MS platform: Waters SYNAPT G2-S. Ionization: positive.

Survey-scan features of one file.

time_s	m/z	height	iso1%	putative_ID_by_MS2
768	479.2439	1.2e4	-
768	147.1130	9.7e3	-
772	329.1925	1.6e4	-
775	367.1385	1.8e6	-
775	104.1072	3.6e5	-
780	184.0737	4.7e6	5	C5H15NO4P+
780	125.0000	2.9e5	-
780	262.0503	3.7e4	-
780	222.0291	3.1e4	-
780	206.0550	2.5e4	-
780	166.0628	2.3e4	-
780	272.0890	1.8e4	-
784	250.0930	5.6e4	11
784	399.1430	2.4e4	-	C15H23N6O5S+
784	298.0960	1.8e4	-
784	383.0126	1.3e4	-
789	295.1494	1.6e4	-
798	542.1455	5.9e4	-
798	504.1901	3.1e4	20
798	526.1716	2.8e4	-
798	486.1793	9.6e3	-
823	746.2081	2.2e4	-
823	730.2317	1.4e4	-
828	666.2425	2.2e5	24
828	704.1980	1.3e5	-
828	688.2238	7.2e4	-
828	648.2315	5.6e4	-
828	841.8548	1.6e4	-
828	841.9505	1.6e4	-
828	801.9564	1.4e4	-
828	847.5561	1.3e4	42
828	842.0023	1.2e4	-
828	802.0064	1.2e4	-
828	842.1035	1.2e4	42
828	842.1525	1.2e4	-
828	807.3834	1.1e4	-
828	847.6588	1.1e4	-
828	847.4040	1.1e4	-
828	847.6063	9.6e3	-
828	802.0973	9.3e3	-
828	765.5522	9.3e3	-
831	705.1828	9.2e5	23
831	689.2087	5.6e5	23
831	839.4541	5.3e4	-
831	799.5268	4.6e4	-
831	799.5753	4.6e4	-
831	839.5540	4.5e4	-
831	799.6224	3.7e4	-
831	763.2767	2.9e4	-
831	799.3376	2.6e4	130
831	839.3105	2.4e4	117
831	763.3213	2.2e4	-
831	839.2011	2.2e4	-
831	325.1120	2.2e4	-
831	799.7642	1.9e4	-
831	799.2903	1.5e4	-
831	799.8147	1.5e4	-
831	799.8635	1.0e4	-
831	799.7092	1.0e4	-
831	785.7913	9.1e3	-
835	839.5027	4.6e4	14
835	763.2288	3.4e4	-
835	763.1835	3.3e4	-
835	799.3839	3.0e4	14
835	763.3677	2.7e4	20
835	839.2937	2.0e4	22
835	730.0492	1.4e4	-
835	763.4109	1.1e4	-
840	808.7927	2.2e4	-
840	808.8460	2.2e4	-
840	808.7443	1.9e4	-
840	808.6469	1.6e4	-
840	808.9463	1.5e4	-
840	808.6950	1.3e4	-
840	770.3757	1.1e4	-
840	808.9942	1.1e4	-
840	770.3307	9.9e3	-
844	809.0529	1.0e4	-
844	808.9008	9.6e3	-
857	457.2002	1.2e4	-
857	814.4041	1.1e4	-
861	613.1564	1.3e4	30
865	704.1976	4.0e4	-
865	688.2230	1.5e4	-
865	770.5626	1.1e4	98
865	660.7684	1.1e4	-
887	828.2948	2.6e4	26
891	814.1440	3.2e4	-
891	746.3796	3.1e4	-
891	746.2965	2.6e4	72
891	746.2138	2.3e4	101
891	309.1650	2.3e4	-
891	813.9589	2.1e4	-
891	765.0864	1.7e4	-
891	225.1231	1.5e4	-
891	813.8694	1.4e4	-
891	828.9669	1.3e4	-
891	746.1312	1.3e4	142
891	689.1990	1.2e4	-
891	828.6930	1.1e4	-
891	273.1441	1.0e4	-
891	291.1543	1.0e4	-
891	828.7811	9.7e3	68
891	829.1474	9.1e3	-
895	203.1502	1.6e5	9
895	814.2352	3.1e4	-
895	746.4644	3.0e4	-
895	814.3274	2.8e4	-
895	814.0494	2.7e4	-
895	814.4148	2.3e4	-
895	688.9668	1.6e4	-
895	689.0460	1.6e4	-
895	689.1204	1.5e4	-
895	828.8752	1.4e4	-
895	158.1287	1.4e4	-
895	688.8885	1.3e4	-
895	814.5089	1.2e4	-
895	759.8868	1.2e4	-
895	829.0568	1.1e4	-
895	746.7145	1.1e4	-
895	759.8016	1.1e4	83
895	746.0480	9.2e3	-
903	605.3069	4.8e4	66
903	404.1735	1.1e4	-
908	266.1594	1.9e4	-
912	828.2521	1.7e4	-
912	709.9317	1.5e4	-
912	710.2160	1.2e4	-
917	828.0808	1.4e4	89
917	116.0707	1.1e4	-
917	710.0702	9.8e3	-
921	832.2383	7.2e4	77
929	627.1985	1.2e4	26
933	100.0759	1.0e4	-
938	246.1812	2.4e5	10
946	841.6644	1.2e4	55
946	815.6487	1.0e4	50
949	355.0693	3.0e4	34
949	281.0507	2.1e4	26
949	341.0171	1.4e4	33
949	829.6648	1.2e4	46
949	429.0873	1.1e4	42
953	843.6797	1.8e4	52
953	817.6646	1.6e4	54
958	831.6802	1.5e4	47
961	845.6949	1.8e4	51
1032	758.2190	6.6e4	70
1032	687.1991	1.2e4	51
1056	684.2003	5.7e4	62
